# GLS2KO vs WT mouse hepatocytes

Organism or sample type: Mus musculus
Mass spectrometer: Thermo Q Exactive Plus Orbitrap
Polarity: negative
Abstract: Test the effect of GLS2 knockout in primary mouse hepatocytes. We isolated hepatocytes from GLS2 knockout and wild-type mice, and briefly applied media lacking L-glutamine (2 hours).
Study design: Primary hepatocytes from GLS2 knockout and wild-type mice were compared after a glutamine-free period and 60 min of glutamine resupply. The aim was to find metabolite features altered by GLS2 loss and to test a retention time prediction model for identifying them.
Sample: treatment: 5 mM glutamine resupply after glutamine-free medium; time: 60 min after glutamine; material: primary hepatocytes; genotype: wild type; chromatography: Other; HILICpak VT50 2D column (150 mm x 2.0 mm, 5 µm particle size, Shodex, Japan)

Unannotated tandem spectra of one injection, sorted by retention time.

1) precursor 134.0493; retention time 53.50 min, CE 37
59.7774 4
71.2261 4
75.7482 4
107.0365 26
134.0475 100

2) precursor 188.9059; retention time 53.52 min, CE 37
52.5933 71
59.8697 60
63.3383 62
72.4145 100
81.6262 68
85.5955 61
126.9055 88
149.3963 60
174.6836 64

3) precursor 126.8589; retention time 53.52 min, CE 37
126.9054 100

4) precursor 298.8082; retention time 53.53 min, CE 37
52.9622 16
56.4636 17
73.1472 25
75.6378 17
126.9054 100
154.5753 23
198.6627 18
295.2410 19

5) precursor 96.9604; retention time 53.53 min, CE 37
50.3620 4
58.1282 4
62.5332 3
79.9574 4
94.2798 4
96.9604 100

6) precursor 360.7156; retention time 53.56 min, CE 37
71.0970 4
73.0227 8
74.0281 4
126.9056 82
127.0943 4
360.7162 100

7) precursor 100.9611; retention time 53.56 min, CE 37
84.9514 100

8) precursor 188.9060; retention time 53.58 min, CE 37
51.2877 16
51.4910 14
126.9048 19
167.0904 15
174.8903 100

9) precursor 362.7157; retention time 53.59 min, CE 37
71.9677 9
126.9052 75
131.1475 4
362.7161 100

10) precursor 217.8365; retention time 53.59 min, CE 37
53.1693 4
59.1452 3
67.2266 3
81.4351 4
96.4238 3
119.6611 4
126.9056 49
141.9919 4
217.8365 100

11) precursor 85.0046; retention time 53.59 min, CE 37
50.2640 22
53.0188 23
85.0047 100

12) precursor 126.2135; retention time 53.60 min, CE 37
51.7681 51
60.7235 49
72.7274 100
87.7180 63
126.2104 68

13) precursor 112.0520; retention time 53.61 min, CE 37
50.6156 10
55.4886 11
61.9933 13
112.0521 100

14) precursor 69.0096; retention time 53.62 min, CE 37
52.6278 54
53.4256 63
69.0097 100

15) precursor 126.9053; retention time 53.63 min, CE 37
126.9054 100

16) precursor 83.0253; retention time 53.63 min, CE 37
71.1127 11
71.1168 18
83.0253 100

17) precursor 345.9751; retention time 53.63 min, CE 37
55.1272 11
56.7304 12
72.7913 11
79.5654 10
100.9465 100
126.5462 12
185.9515 11
270.6235 13

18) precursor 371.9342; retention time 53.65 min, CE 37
126.9053 100

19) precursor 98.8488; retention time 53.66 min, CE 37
82.9544 100

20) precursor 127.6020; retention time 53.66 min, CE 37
110.5518 88
118.2305 100
121.0364 97

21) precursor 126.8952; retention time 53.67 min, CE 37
126.9054 100

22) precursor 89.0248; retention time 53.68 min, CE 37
51.8174 19
54.7838 20
72.4114 34
82.1410 18
89.0247 100

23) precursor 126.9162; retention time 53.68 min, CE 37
126.9053 100
127.0495 1

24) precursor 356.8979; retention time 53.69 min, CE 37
126.9053 100

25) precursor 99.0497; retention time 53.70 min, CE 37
82.9544 100

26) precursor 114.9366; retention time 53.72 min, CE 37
55.3109 2
71.6370 8
74.0062 2
86.6996 2
97.3903 2
114.9366 100

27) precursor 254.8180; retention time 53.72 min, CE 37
52.9223 2
126.9054 100
221.9574 3
254.8193 5

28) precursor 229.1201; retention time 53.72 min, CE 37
51.0494 48
61.9545 45
85.0300 59
97.9622 42
129.0242 37
150.0395 39
229.1208 100

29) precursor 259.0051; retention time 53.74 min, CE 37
67.0676 48
75.0089 100
77.5566 45
96.1836 47
96.7193 59
99.8080 46

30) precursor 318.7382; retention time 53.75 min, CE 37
79.9827 4
126.9057 31
139.1467 5
147.1919 4
152.1763 4
318.7386 100

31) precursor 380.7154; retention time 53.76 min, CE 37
126.9055 100
380.7158 12

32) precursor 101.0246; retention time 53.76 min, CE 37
84.9514 100

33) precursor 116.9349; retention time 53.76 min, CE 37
50.9331 4
73.0297 36
82.0457 4
88.0810 4
99.9263 5
116.9352 100

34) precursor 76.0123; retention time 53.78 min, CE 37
50.6923 7
56.2902 7
71.2205 8
76.0123 100

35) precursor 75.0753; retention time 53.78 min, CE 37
72.9933 100
75.0755 9

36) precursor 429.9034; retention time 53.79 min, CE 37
126.9055 100
294.4601 2
308.1614 2

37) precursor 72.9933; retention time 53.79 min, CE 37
72.9934 100

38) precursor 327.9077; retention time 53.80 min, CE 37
126.9054 100

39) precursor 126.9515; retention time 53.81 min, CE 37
126.9054 100
127.0516 1

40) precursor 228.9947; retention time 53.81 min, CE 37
63.0707 53
85.0299 100
87.9043 49
91.9464 54
152.0520 46

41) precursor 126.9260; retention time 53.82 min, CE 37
126.9055 100

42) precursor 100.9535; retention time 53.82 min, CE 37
84.9515 100

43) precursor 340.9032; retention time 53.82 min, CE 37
67.5230 9
72.6909 9
77.2709 8
126.9053 100
133.4715 8
221.2752 9
275.4681 10

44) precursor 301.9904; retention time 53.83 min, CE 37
102.0561 3
126.9052 100

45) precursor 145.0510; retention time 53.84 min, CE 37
56.1571 73
64.4477 81
64.8502 83
75.4380 91
77.9409 100
77.9454 69

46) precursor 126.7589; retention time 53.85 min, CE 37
126.9054 100

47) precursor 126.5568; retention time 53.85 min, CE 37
126.9054 100
127.0487 1

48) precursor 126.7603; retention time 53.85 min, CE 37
126.9054 100
127.0515 1

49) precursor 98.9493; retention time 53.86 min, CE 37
82.9544 5
98.9494 100

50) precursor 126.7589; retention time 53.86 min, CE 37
126.9055 100
127.0519 1

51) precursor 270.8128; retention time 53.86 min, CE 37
126.9054 100
270.8116 3

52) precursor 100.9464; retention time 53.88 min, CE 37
84.9514 4
100.9464 100

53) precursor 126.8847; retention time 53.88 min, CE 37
126.7565 1
126.9054 100
127.0492 1

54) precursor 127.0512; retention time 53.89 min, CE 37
126.9054 100
127.0472 1

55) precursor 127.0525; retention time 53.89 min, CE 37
126.7573 1
126.9054 100
127.0484 1

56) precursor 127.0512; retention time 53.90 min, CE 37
126.9054 100

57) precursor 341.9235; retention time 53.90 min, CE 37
126.9053 100

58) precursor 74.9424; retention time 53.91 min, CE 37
72.9933 100

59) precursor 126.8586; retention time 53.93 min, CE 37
126.9054 100

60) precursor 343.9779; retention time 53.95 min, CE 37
52.7370 3
65.6636 3
73.1469 4
97.2557 3
98.9494 100
126.9059 4
132.1166 3
273.5177 4

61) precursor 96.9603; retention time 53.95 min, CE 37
55.3835 3
62.8207 3
71.3472 20
71.3508 3
79.9577 3
85.4019 3
96.9604 100

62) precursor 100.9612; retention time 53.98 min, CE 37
84.9514 100

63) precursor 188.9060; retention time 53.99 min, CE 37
55.6119 12
61.2771 14
70.2299 13
158.7929 14
174.8906 100

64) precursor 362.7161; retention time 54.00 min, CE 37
126.9053 76
331.0044 5
357.1964 5
362.7159 100

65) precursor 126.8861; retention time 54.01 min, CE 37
126.9054 100
127.0492 1

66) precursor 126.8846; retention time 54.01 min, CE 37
126.9054 100
127.0496 1

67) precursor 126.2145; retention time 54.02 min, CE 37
61.8091 24
126.2132 100

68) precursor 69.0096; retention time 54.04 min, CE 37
68.9959 100
69.0097 85

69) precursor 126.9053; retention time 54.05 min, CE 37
126.9054 100

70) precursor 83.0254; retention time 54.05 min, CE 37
50.8662 6
62.6468 4
71.1171 31
83.0254 100

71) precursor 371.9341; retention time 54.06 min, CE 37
126.9053 100

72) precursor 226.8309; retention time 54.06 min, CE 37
90.0715 2
99.9261 52
226.8310 100

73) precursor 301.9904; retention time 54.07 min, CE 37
56.3992 4
68.2900 4
68.4073 4
85.2547 5
87.1437 4
109.5432 4
126.9054 100
186.5905 5
294.2426 4

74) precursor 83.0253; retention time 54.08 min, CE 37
56.5899 100
66.2397 91
68.8717 99
74.8621 91
78.3312 93
